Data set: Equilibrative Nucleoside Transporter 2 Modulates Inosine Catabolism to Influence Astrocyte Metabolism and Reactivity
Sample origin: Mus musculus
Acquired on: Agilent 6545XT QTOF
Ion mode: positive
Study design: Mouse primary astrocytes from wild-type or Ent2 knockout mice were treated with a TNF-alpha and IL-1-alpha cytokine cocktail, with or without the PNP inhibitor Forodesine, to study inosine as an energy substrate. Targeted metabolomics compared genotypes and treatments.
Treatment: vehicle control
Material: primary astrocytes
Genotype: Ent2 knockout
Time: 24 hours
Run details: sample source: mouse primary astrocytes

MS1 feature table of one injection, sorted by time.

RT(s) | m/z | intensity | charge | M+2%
230 | 652.918 | 1.3e3 | - | -
230 | 382.948 | 1.3e3 | - | -
230 | 562.929 | 1.3e3 | - | -
230 | 750.895 | 9.6e2 | - | -
230 | 660.905 | 9.0e2 | - | -
230 | 668.893 | 8.6e2 | - | -
230 | 398.923 | 8.5e2 | - | -
230 | 758.882 | 8.2e2 | - | -
230 | 676.879 | 7.4e2 | - | -
230 | 390.936 | 7.2e2 | - | -
230 | 220.941 | 6.1e2 | - | -
230 | 766.869 | 6.0e2 | - | -
230 | 840.884 | 5.6e2 | - | -
230 | 318.918 | 4.7e2 | - | -
230 | 466.950 | 4.5e2 | - | -
230 | 250.949 | 3.7e2 | - | -
230 | 586.889 | 1.1e3 | - | -
230 | 496.900 | 1.1e3 | - | -
230 | 578.903 | 9.4e2 | - | -
230 | 594.876 | 8.6e2 | - | -
230 | 414.897 | 8.5e2 | - | -
230 | 512.874 | 8.3e2 | - | -
230 | 504.886 | 7.2e2 | - | -
230 | 610.850 | 6.5e2 | - | -
230 | 692.853 | 6.2e2 | - | -
230 | 406.909 | 5.5e2 | - | -
230 | 774.855 | 5.3e2 | - | -
230 | 430.928 | 5.2e2 | - | -
230 | 684.865 | 5.0e2 | - | -
230 | 528.904 | 5.0e2 | - | -
230 | 242.961 | 4.9e2 | - | -
230 | 602.863 | 4.8e2 | - | -
230 | 326.906 | 4.8e2 | - | -
230 | 708.827 | 4.5e2 | - | -
231 | 146.926 | 1.3e3 | - | -
231 | 234.917 | 9.9e2 | - | -
231 | 266.922 | 6.7e2 | - | -
231 | 544.878 | 5.0e2 | - | -
231 | 520.861 | 4.5e2 | - | -
231 | 348.926 | 3.7e2 | - | -
231 | 618.837 | 3.6e2 | - | -
231 | 422.884 | 3.5e2 | - | -
231 | 528.847 | 7.2e2 | - | -
231 | 282.896 | 6.7e2 | - | -
231 | 446.903 | 6.1e2 | - | -
231 | 84.964 | 5.7e2 | - | -
231 | 626.823 | 4.2e2 | - | -
231 | 568.839 | 3.1e2 | - | -
232 | 340.881 | 9.6e2 | - | -
232 | 430.871 | 8.5e2 | - | -
232 | 446.845 | 7.0e2 | - | -
232 | 375.098 | 4.9e2 | - | -
232 | 470.863 | 4.9e2 | - | -
232 | 544.821 | 4.6e2 | - | -
232 | 296.065 | 4.6e2 | - | -
232 | 454.832 | 3.1e2 | - | -
232 | 454.890 | 3.1e2 | - | -
232 | 437.302 | 2.3e2 | - | -
232 | 364.842 | 1.1e3 | - | -
232 | 96.928 | 5.9e2 | - | -
232 | 388.861 | 5.0e2 | - | -
232 | 486.837 | 4.6e2 | - | -
232 | 478.849 | 3.6e2 | - | -
232 | 568.783 | 2.5e2 | - | -
233 | 266.865 | 1.2e3 | - | -
233 | 250.891 | 7.4e2 | - | -
233 | 290.883 | 5.4e2 | - | -
233 | 502.811 | 4.8e2 | - | -
233 | 486.779 | 4.3e2 | - | -
233 | 462.819 | 3.8e2 | - | -
233 | 478.793 | 3.0e2 | - | -
233 | 404.834 | 5.4e2 | - | -
233 | 356.855 | 4.2e2 | - | -
233 | 470.806 | 3.9e2 | - | -
234 | 372.830 | 7.4e2 | - | -
234 | 306.857 | 1.1e3 | - | -
234 | 324.830 | 3.4e2 | - | -
235 | 322.831 | 1.2e3 | - | -
235 | 428.795 | 4.8e2 | - | -
235 | 420.808 | 4.3e2 | - | -
235 | 510.741 | 3.7e2 | - | -
235 | 494.766 | 3.6e2 | - | -
235 | 284.837 | 3.1e2 | - | -
235 | 404.777 | 1.1e3 | - | -
235 | 388.803 | 1.1e3 | - | -
235 | 380.816 | 4.8e2 | - | -
235 | 542.688 | 3.8e2 | - | -
235 | 204.226 | 3.3e2 | - | -
236 | 338.806 | 1.1e3 | - | -
236 | 526.715 | 4.5e2 | - | -
236 | 444.769 | 5.7e2 | - | -
237 | 460.743 | 4.9e2 | - | -
237 | 406.775 | 3.4e2 | - | -
238 | 162.113 | 6.0e2 | - | -
238 | 476.717 | 3.5e2 | - | -
239 | 420.751 | 8.4e2 | - | -
239 | 241.154 | 4.7e2 | - | -
239 | 340.803 | 3.7e2 | - | -
239 | 422.749 | 3.5e2 | - | -
240 | 96.069 | 4.1e2 | - | -
240 | 70.066 | 2.7e2 | - | -
240 | 244.970 | 4.8e2 | - | -
240 | 191.040 | 4.2e2 | - | -
240 | 222.988 | 3.2e2 | - | -
240 | 300.812 | 3.2e2 | - | -
240 | 125.071 | 3.1e2 | - | -
240 | 147.169 | 2.8e2 | - | -
241 | 156.102 | 7.1e2 | - | -
241 | 207.014 | 5.0e2 | - | -
241 | 147.077 | 4.5e2 | - | -
241 | 56.050 | 1.0e3 | - | -
241 | 101.071 | 5.6e2 | - | -
242 | 88.022 | 5.4e2 | - | -
242 | 170.092 | 4.6e2 | - | -
242 | 165.054 | 4.1e2 | - | -
242 | 156.149 | 2.8e2 | - | -
242 | 85.028 | 4.1e2 | - | -
242 | 109.077 | 2.9e2 | - | -
243 | 134.027 | 7.8e2 | - | -
243 | 69.034 | 5.1e2 | - | -
243 | 153.138 | 3.2e2 | - | -
243 | 225.132 | 3.0e2 | - | -
243 | 101.060 | 9.0e2 | - | -
243 | 99.099 | 4.2e2 | - | -
244 | 286.212 | 4.7e2 | - | -
244 | 186.197 | 2.9e2 | - | -
246 | 387.123 | 4.4e2 | - | -
247 | 214.948 | 1.0e3 | - | -
247 | 344.074 | 3.2e2 | - | -
247 | 258.975 | 3.1e2 | - | -
247 | 240.100 | 1.1e3 | - | -
247 | 441.090 | 6.9e2 | - | -
247 | 71.073 | 6.3e2 | - | -
247 | 252.904 | 5.6e2 | - | -
247 | 321.066 | 3.7e2 | - | -
248 | 399.043 | 1.3e3 | - | -
248 | 426.112 | 1.2e3 | - | -
248 | 794.295 | 1.1e3 | - | -
248 | 80.974 | 7.4e2 | - | -
248 | 306.088 | 6.1e2 | - | -
248 | 561.154 | 5.0e2 | - | -
248 | 545.180 | 4.3e2 | - | -
248 | 268.878 | 4.0e2 | - | -
248 | 403.134 | 9.0e2 | - | -
248 | 262.104 | 6.4e2 | - | -
248 | 522.202 | 5.8e2 | - | -
248 | 383.069 | 4.7e2 | - | -
248 | 207.206 | 3.9e2 | - | -
248 | 352.859 | 3.2e2 | - | -
249 | 336.087 | 1.3e3 | - | -
249 | 340.966 | 3.7e2 | - | -
251 | 102.091 | 5.2e2 | - | -
251 | 269.233 | 5.1e2 | - | -
251 | 136.062 | 2.6e2 | - | -
252 | 276.191 | 9.5e2 | - | -
252 | 100.076 | 5.5e2 | - | -
252 | 244.902 | 5.5e2 | - | -
253 | 169.134 | 3.7e2 | - | -
253 | 228.927 | 5.5e2 | - | -
253 | 116.107 | 4.2e2 | - | -
253 | 122.097 | 2.5e2 | - | -
254 | 55.054 | 5.2e2 | - | -
254 | 86.060 | 4.3e2 | - | -
254 | 370.216 | 8.5e2 | - | -
254 | 90.055 | 3.9e2 | - | -
254 | 437.302 | 3.7e2 | - | -
254 | 465.333 | 3.3e2 | - | -
255 | 261.054 | 4.0e2 | - | -
255 | 195.003 | 5.3e2 | - | -
256 | 291.974 | 7.0e2 | - | -
256 | 560.090 | 5.0e2 | - | -
256 | 79.054 | 3.8e2 | - | -
256 | 429.240 | 3.4e2 | - | -
256 | 223.977 | 2.9e2 | - | -
256 | 238.045 | 3.2e2 | - | -
257 | 276.001 | 4.9e2 | - | -
257 | 165.054 | 3.5e2 | - | -
257 | 578.062 | 3.2e2 | - | -
257 | 556.217 | 3.6e2 | - | -
257 | 463.318 | 3.5e2 | - | -
257 | 332.146 | 3.3e2 | - | -
258 | 82.065 | 7.8e2 | - | -
258 | 82.914 | 5.0e2 | - | -
258 | 75.092 | 2.7e2 | - | -
259 | 113.115 | 8.7e2 | - | -
259 | 143.154 | 5.6e2 | - | -
259 | 111.078 | 4.2e2 | - | -
259 | 354.779 | 8.2e2 | - | -
259 | 124.087 | 6.4e2 | - | -
259 | 322.107 | 5.9e2 | - | -
259 | 128.126 | 5.1e2 | - | -
259 | 314.787 | 4.0e2 | - | -
259 | 460.743 | 3.4e2 | - | -
259 | 300.812 | 2.9e2 | - | -
260 | 405.208 | 1.3e3 | - | -
260 | 298.813 | 9.9e2 | - | -
260 | 476.717 | 2.9e2 | - | -
260 | 176.037 | 4.2e2 | - | -
260 | 370.752 | 3.8e2 | - | -
261 | 153.138 | 4.6e2 | - | -
